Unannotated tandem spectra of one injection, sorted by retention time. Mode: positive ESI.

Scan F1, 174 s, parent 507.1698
**>50%** 345.1156
**10-50%** 343.0995	346.1189	507.1685
**<10%** 129.0710	145.0502	163.0716	185.0420	203.0518	255.0904	279.0382	283.1173	289.0924	327.1050	344.1029	347.1214	365.1111	505.1514

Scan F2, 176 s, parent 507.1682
**>50%** 345.1160
**10-50%** 346.1184	507.1686
**<10%** 158.9969	185.0421	203.0534	262.0734	267.0560	327.1017	328.1140	343.1010	344.0999	345.0286	347.1241	505.1642

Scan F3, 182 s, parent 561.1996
**>50%** 283.1151
**10-50%** 221.1145	243.0541	257.0707	284.1205	299.0808	301.0735	317.0901
**<10%** 183.0341	201.0439	222.1189	225.0455	255.0896	261.0657	265.1057	275.0800	302.0742	559.2087

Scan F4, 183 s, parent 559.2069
**>50%** 283.1151
**10-50%** 199.0658	201.0443	221.1153	225.0452	243.0548	255.0913	261.0650	281.0687	299.0814	301.0733	317.0909	335.0997
**<10%** 237.0807	257.0715	265.1049	275.0794	284.1200

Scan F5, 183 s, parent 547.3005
**>50%** 283.1156	284.1188
**10-50%** 160.0766	221.1152	222.1192	285.1241	367.2373	547.3054
**<10%** 123.0818	149.0956	191.1421	207.1377	209.1533	265.1022	266.1071	385.2498	386.2521	529.2902

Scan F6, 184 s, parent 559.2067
**>50%** 243.0543	283.1158	299.0803	317.0899
**10-50%** 183.0344	199.0634	201.0426	221.1158	225.0444	237.0779	255.0884	257.0695	261.0655	281.0723	284.1201	301.0769	318.0944	335.0973

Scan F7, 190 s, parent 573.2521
**>50%** 573.2498
**<10%** 130.0652	285.1324	347.1017	365.1072	395.2051	571.2414

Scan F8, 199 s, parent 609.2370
**>50%** 447.1840	609.2368
**10-50%** 448.1891
**<10%** 127.0395	145.0512	203.0552	227.1267	343.1070	361.1158	367.1738	385.1863	387.1666	403.1244	429.1756	430.1779	445.1640	448.1268	449.1937

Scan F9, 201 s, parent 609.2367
**>50%** 447.1832	609.2360
**10-50%** 429.1759	448.1871
**<10%** 127.0408	203.0536	279.0355	343.1018	361.1161	367.1744	385.1847	387.1638	430.1762	445.1750	449.1954	547.2302	606.2256	607.2173

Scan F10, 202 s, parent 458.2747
**>50%** 458.2746
**10-50%** 296.2205
**<10%** 236.1651	278.2067	297.2251	299.1125	338.2299	456.2237

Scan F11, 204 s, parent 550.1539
**>50%** 361.1102	550.1518
**10-50%** 149.0959	191.1425	209.1531	227.1643	230.0427	343.1026
**<10%** 125.0942	137.0955	151.1129	161.0959	173.1322	207.1000	362.1121	389.1419	476.1155	547.2960

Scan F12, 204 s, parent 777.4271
**>50%** 227.1644
**10-50%** 191.1426	209.1539	228.1683
**<10%** 109.1041	121.1005	135.0816	137.0971	139.1126	149.1328	163.1459	192.1425	210.1562	247.1305	376.1300	389.2189	390.2218	408.1870

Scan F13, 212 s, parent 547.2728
**>50%** 285.1330
**10-50%** 225.1499	286.1342	500.2878
**<10%** 149.0942	151.1089	160.0765	161.0989	165.0928	175.1467	207.1003	207.1362	227.1642	265.1071	385.2390	544.2833	545.1575	545.2882

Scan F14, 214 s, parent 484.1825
**>50%** 146.0603
**10-50%** 147.0632	190.0498
**<10%** 97.0651	109.0284	115.0766	127.0394	128.0502	145.0502	191.0517	207.0999	208.0598	241.1082	259.1205	265.1053	288.1233	307.1259	322.2384

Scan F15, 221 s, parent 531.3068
**>50%** 531.3069
**10-50%** 160.0764	372.2392
**<10%** 127.0381	150.1283	151.1104	161.0775	165.1271	192.1751	209.1540	210.1857	211.1887	222.1852	309.1951	351.2413	369.2543	370.2567	373.2432

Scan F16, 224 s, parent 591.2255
**>50%** 429.1729	591.2261
**10-50%** 146.0607	169.0865	430.1767
**<10%** 105.0692	151.0768	161.0968	165.0905	179.1068	207.1014	225.1120	247.1339	369.1520	411.1619	427.1616	431.1792	589.2075

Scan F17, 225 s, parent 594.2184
**>50%** 429.1733
**10-50%** 146.0592	430.1766	591.2251	592.2313
**<10%** 105.0705	135.0788	151.0743	161.0956	169.0868	179.1081	187.0739	207.1017	225.1138	247.1318	369.1550	411.1618	431.1798

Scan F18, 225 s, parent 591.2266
**>50%** 429.1733	591.2274
**10-50%** 146.0603	430.1771
**<10%** 135.0818	151.0762	161.0974	169.0894	189.0921	190.0515	207.1022	225.1131	247.1345	369.1512	411.1617	427.1566	431.1798	589.2112

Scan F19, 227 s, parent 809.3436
**>50%** 165.0913	207.1022	225.1128
**10-50%** 161.0966	189.0915	208.1054
**<10%** 125.0606	137.0963	162.0990	163.1121	166.0952	179.1069	183.1020	190.0959	226.1167	243.1231	387.1670	409.1840

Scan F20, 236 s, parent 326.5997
**>50%** 146.0604
**10-50%** 98.9760	116.9863	128.0512	172.0394	177.0103	203.0582	222.0075	227.0593	238.0381	245.0707
**<10%** 147.0633	203.9989	209.0496	210.0818	246.0732	257.1058	264.0204

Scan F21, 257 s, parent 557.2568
**>50%** 555.2422
**10-50%** 557.2577
**<10%** 161.0961	163.1118	165.0915	181.1222	191.1078	209.1165	227.1299	411.2016	413.2135	427.1409	429.1791	493.2454	494.2500	495.2509	496.2284	555.1481

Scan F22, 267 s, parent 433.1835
**>50%** 433.1837
**<10%** 271.1355

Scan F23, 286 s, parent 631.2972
**>50%** 161.0973	165.0913	207.1018
**10-50%** 137.0971	163.1107	166.0942	181.1236	189.0912	209.1163	227.1293	369.1571	387.1649
**<10%** 147.0800	153.0929	179.1063	191.1105	208.1004	225.1126

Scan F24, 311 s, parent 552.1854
**>50%** 230.0418	363.1420	552.1846
**10-50%** 184.0709	460.1286
**<10%** 146.0603	147.0646	231.0419	364.1480

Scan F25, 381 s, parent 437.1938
**>50%** 437.1922
**10-50%** 435.3331
**<10%** 121.1032	184.0735	297.2422

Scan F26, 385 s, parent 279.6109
**>50%** 125.0002	172.9526	184.0737
**10-50%** 86.0979	104.1074	131.0003	136.9324	146.9970	154.9421	180.9564	181.0284	190.9628	198.9672	216.9794	228.9797	240.1001
**<10%** 185.0773	245.1059

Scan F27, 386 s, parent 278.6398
**>50%** 124.9997	184.0745
**10-50%** 86.0976	104.1062	136.9301	139.0328	154.9418	162.9459	172.9535	180.9597	181.0261	190.9633	198.9684	216.9790	240.1011
**<10%** 118.9191	166.0625	185.0735

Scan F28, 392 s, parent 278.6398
**>50%** 184.0740
**10-50%** 86.0985	104.1073	112.9914	124.9997	131.0024	136.9318	149.0135	154.9413	172.9519	180.9577	185.0773	190.9612	198.9682	210.9674	216.9782	228.9790
**<10%** 162.9465

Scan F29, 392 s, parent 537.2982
**>50%** 104.1079	481.2334
**10-50%** 146.9816	184.0737	335.2596	471.1830	482.2380
**<10%** 86.0957	317.1792	335.1899	336.2647	357.2436	437.2068	472.1950	500.3067	501.3236	507.7623	537.2932

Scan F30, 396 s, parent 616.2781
**>50%** 283.0192	337.2751
**10-50%** 265.0090	338.2788	377.2668	439.2223	457.2348	473.1992
**<10%** 155.0117	176.9927	203.0535	261.0359	263.2378	335.0732	357.0569	440.2270	474.2018	540.0059

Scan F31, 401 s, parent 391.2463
**>50%** 391.2455
**10-50%** 58.9638

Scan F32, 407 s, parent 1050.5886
**>50%** 337.2742	478.2930
**10-50%** 338.2781	460.2829	479.2964
**<10%** 155.0108	173.0203	198.0531	216.0634	263.2361	306.2798	307.2814	339.2803	417.2402	461.2871	480.3000

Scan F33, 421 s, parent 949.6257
**>50%** 496.3411
**10-50%** 184.0736	497.3444
**<10%** 104.1077	478.3308	479.3336	498.3469

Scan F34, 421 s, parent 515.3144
**>50%** 459.2489
**10-50%** 104.1076	146.9827	313.2742	460.2514	478.3314
**<10%** 86.0970	105.1108	184.0739	198.9698	240.0992	314.2772	415.2229	449.2003	479.3347	485.7763	486.2791	515.3145

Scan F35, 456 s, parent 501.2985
**>50%** 461.2636
**10-50%** 195.0019	341.3056	381.3012	443.2571	462.2699	477.2303	495.2406
**<10%** 154.9447	172.9525	210.9739	228.9771	246.9902	290.9345	308.9487	342.3080	364.9671	496.2287

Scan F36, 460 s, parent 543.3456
**>50%** 487.2806
**10-50%** 104.1078	146.9826	341.3064	488.2832
**<10%** 86.0966	184.0755	212.0534	240.1027	342.3089	443.2533	489.2895	506.2927	506.3613	507.3658	513.8076	514.3143	543.3442

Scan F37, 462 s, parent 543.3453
**>50%** 487.2795
**10-50%** 104.1077	146.9821	341.3034	488.2839
**<10%** 86.0975	105.1115	184.0735	212.0505	240.0986	342.3094	343.6620	477.2310	506.3044	506.3592	507.3679	513.8078	543.3483

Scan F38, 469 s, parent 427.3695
**>50%** 410.3430
**10-50%** 160.0756	398.3434	399.3475	411.3456
**<10%** 146.0605	162.0834	172.0773	174.0946	184.0774	185.0811	186.0910	199.0995	200.1092	317.1783	335.1815	400.3590	412.3520

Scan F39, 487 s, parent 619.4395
**>50%** 540.0070	619.4398
**10-50%** 393.9707	413.9776	455.9878	475.9956	477.9911	558.0179
**<10%** 289.9431	290.9278	329.9612	331.9540	351.9615	353.9552	373.9665	415.9743	457.9816	541.0095

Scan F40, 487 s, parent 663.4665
**>50%** 663.4685
**10-50%** 337.2065
**<10%** 184.0743	247.2050	622.0256

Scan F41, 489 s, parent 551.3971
**>50%** 337.2054	374.2586
**10-50%** 131.0025	149.0126	197.1202	206.1258	243.1436	319.1959	338.2096	374.7606	375.2614
**<10%** 95.0861	167.0235	263.2384	337.2748	355.2145	376.2545	393.2343

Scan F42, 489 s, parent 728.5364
**>50%** 374.2587	377.2673
**10-50%** 374.7605	378.2707
**<10%** 197.1205	206.1250	243.1436	263.2372	337.2068	337.2751	375.2621	375.7637	376.2549	379.2750	393.2322

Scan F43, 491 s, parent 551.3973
**>50%** 184.0736	374.2587
**10-50%** 197.1210	206.1255	337.2059	369.3382	374.7615
**<10%** 131.0014	149.0128	167.0223	185.0784	243.1448	263.2383	319.1951	338.2107	355.2164	375.2609	393.2328

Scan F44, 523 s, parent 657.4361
**>50%** 657.4334

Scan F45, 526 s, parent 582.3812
**>50%** 397.3712
**10-50%** 398.3736
**<10%** 399.3831	579.3531

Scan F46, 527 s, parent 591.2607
**>50%** 591.2638
**<10%** 460.2322	487.2532	488.2593	531.2418	532.2500	533.2538	588.5503

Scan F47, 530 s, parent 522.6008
**>50%** 522.6010
**10-50%** 184.0745
**<10%** 104.1098	245.1418	270.3208	337.2762

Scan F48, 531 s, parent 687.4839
**>50%** 687.4832
**10-50%** 685.4673
**<10%** 335.2573	337.2770	351.2245	409.2612	525.3835	684.4582

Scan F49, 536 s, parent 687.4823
**>50%** 685.4669	687.4821
**<10%** 184.0744	337.2786	338.2762	347.1812	349.2040	350.2094	351.2155	352.2205	354.2866	405.2204	406.2344	407.2422	408.2337	409.2567	630.5158	684.4545

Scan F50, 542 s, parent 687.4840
**>50%** 687.4832
**10-50%** 685.4666
**<10%** 327.2265	337.2753	349.2058	351.2174	352.2190	353.2267	407.2439	408.2458	525.3752	526.3845	684.4565

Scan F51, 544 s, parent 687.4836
**>50%** 687.4828
**<10%** 184.0751	337.2755	338.2757	347.1775	351.2154	352.2187	353.2293	405.2215	407.2450	408.2460	409.2618	410.2564	507.3665	525.3831	684.4540	685.4675

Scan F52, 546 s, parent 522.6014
**>50%** 522.6010
**10-50%** 184.0748
**<10%** 211.0974	270.3174

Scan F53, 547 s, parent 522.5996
**>50%** 522.6006
**10-50%** 184.0747
**<10%** 270.3201	520.3453

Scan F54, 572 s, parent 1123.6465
**>50%** 1123.6438
**<10%** 243.2146	335.2583	336.2692	337.2737	338.2734	430.1894	431.6902	570.3102	579.3051	598.5007	615.4985	616.5073	843.4026	844.4193	845.4261

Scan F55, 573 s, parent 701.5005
**>50%** 701.4998
**10-50%** 699.4799	699.9820
**<10%** 184.0733	305.1739	313.2732	361.2077	365.2344	421.2619	529.3528	547.3624	548.3682	581.4188	607.4991	641.4390	642.4418	698.4745	699.3755

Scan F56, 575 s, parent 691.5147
**>50%** 691.5146
**10-50%** 595.4737	689.4915
**<10%** 121.1008	163.1492	184.0752	259.2069	260.2421	269.1387	353.2328	389.2528	409.2630	447.2903	505.3417	596.4741	621.4098	679.4522	688.4863

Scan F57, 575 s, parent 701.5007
**>50%** 384.3289	699.4782
**10-50%** 385.3341	401.3551	665.6058	666.6067	698.4764	699.9771	701.4987
**<10%** 133.1003	184.0740	313.2783	355.3055	402.3597	403.3584	603.5281	667.6047	698.9745

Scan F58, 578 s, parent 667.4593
**>50%** 667.4579
**<10%** 318.2789	331.1910	333.2032	335.2267	373.2373	389.2355	391.2453	557.3873	558.3928	599.4329	664.4861	665.4513

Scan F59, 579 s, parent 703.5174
**>50%** 703.5161
**10-50%** 184.0742	384.3288	401.3556
**<10%** 131.0845	248.2397	337.2847	367.2512	368.2523	385.3288	386.3336	402.3534	423.2761	424.2800	665.6077	666.5951	700.4889	701.4987

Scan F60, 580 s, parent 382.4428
**>50%** 382.4434

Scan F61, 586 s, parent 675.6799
**>50%** 338.3448
**10-50%** 184.0736	303.3073	321.3172	339.3477	672.4898
**<10%** 97.1026	111.0820	123.1177	135.1154	137.1349	149.1328	163.1489	223.2069	260.2401	322.3275	575.5031	673.5005

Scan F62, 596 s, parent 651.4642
**>50%** 651.4615
**10-50%** 277.2179	295.2285	337.2717
**<10%** 113.0991	165.1285	207.1406	263.2407	278.2204	296.2309	317.2122	335.2591	338.2779	351.2581	369.2632	373.2379	613.4835	631.4923

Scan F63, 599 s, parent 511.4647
**>50%** 494.4380
**10-50%** 160.0768	482.4376	483.4423	495.4417
**<10%** 146.0562	148.0779	161.0789	174.0951	184.0838	185.0866	186.0918	191.0843	200.1097	484.4467	496.4451	497.4519	511.4581

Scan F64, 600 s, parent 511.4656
**>50%** 494.4391
**10-50%** 160.0769	482.4380	483.4416	495.4404
**<10%** 146.0600	161.0815	174.0926	185.0857	186.0939	200.1085	262.2572	468.4229	484.4450	496.4459	509.3191	511.4646

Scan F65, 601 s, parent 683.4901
**>50%** 683.4891
**10-50%** 349.2377
**<10%** 335.2632	336.2637	337.2684	340.3609	341.3613	350.2412	405.2641	406.2647	543.3705	545.4631	546.4607	557.3822	680.5177

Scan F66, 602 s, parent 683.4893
**>50%** 683.4898
**10-50%** 349.2376
**<10%** 335.2599	336.2659	350.2396	405.2620	406.2670	545.4618	557.3812	575.3951	680.5178	681.5192

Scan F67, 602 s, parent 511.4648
**>50%** 482.4392	494.4390
**10-50%** 160.0779	483.4430	495.4413	509.3196
**<10%** 146.0603	161.0805	172.0768	174.0910	186.0934	200.1086	468.4225	484.4489	494.3575	496.4449	497.4445	511.4655

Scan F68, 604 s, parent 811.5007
**>50%** 811.5010
**10-50%** 184.0734	533.2740
**<10%** 185.0784	335.2572	505.2851	506.2831	534.2783	635.4683	636.4713	763.4754	809.5739

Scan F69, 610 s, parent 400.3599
**>50%** 148.0768	400.3605
**10-50%** 130.0671	137.0621
**<10%** 115.0573	116.9725	131.0691	149.0783	157.0211	177.0918	183.0299	203.0225	228.9400	293.9823	397.4646

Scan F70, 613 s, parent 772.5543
**>50%** 184.0752
**10-50%** 335.2607	772.5547
**<10%** 86.0973	95.0877	109.1021	121.1044	123.1181	125.0014	135.1201	149.1320	185.0786	261.2228	263.2401	336.2638	337.2742	363.2579	493.2843

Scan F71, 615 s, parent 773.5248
**>50%** 184.0747
**10-50%** 335.2604
**<10%** 95.0866	109.1020	121.1010	135.1183	147.1174	149.1352	161.1345	185.0770	243.2107	261.2227	263.2378	336.2649	337.2751	363.2529	597.4970	773.5263

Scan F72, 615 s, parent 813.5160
**>50%** 813.5162
**<10%** 184.0749	263.2398	337.1715	337.2755	339.1648	369.2540	375.2521	376.2581	377.2674	399.2539	461.2525	533.2767	651.4500	661.3846	679.4924	680.4947

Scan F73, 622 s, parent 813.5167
**>50%** 813.5176
**<10%** 184.0753	337.2728	447.2814	505.2815	507.2919	533.2748	534.2774	535.2915	536.2936	537.3023	637.4839	638.4897	679.4715

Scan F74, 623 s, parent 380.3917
**>50%** 380.3924
**10-50%** 156.1396
**<10%** 72.0467	128.1427	139.1381	256.2669	296.2990	352.3885	362.3893

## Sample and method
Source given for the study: food metagenome
Instrument: maXis
Sample: material: Walnuts; setting: solid material, frozen; extract: ethanol-water (19:1); food category: food_source_plant; method: C18 reverse phase UHPLC, ESI positive, Bruker maXis impact HD
Dataset: GFOP - Food - Beverage - Data set 1
Accession: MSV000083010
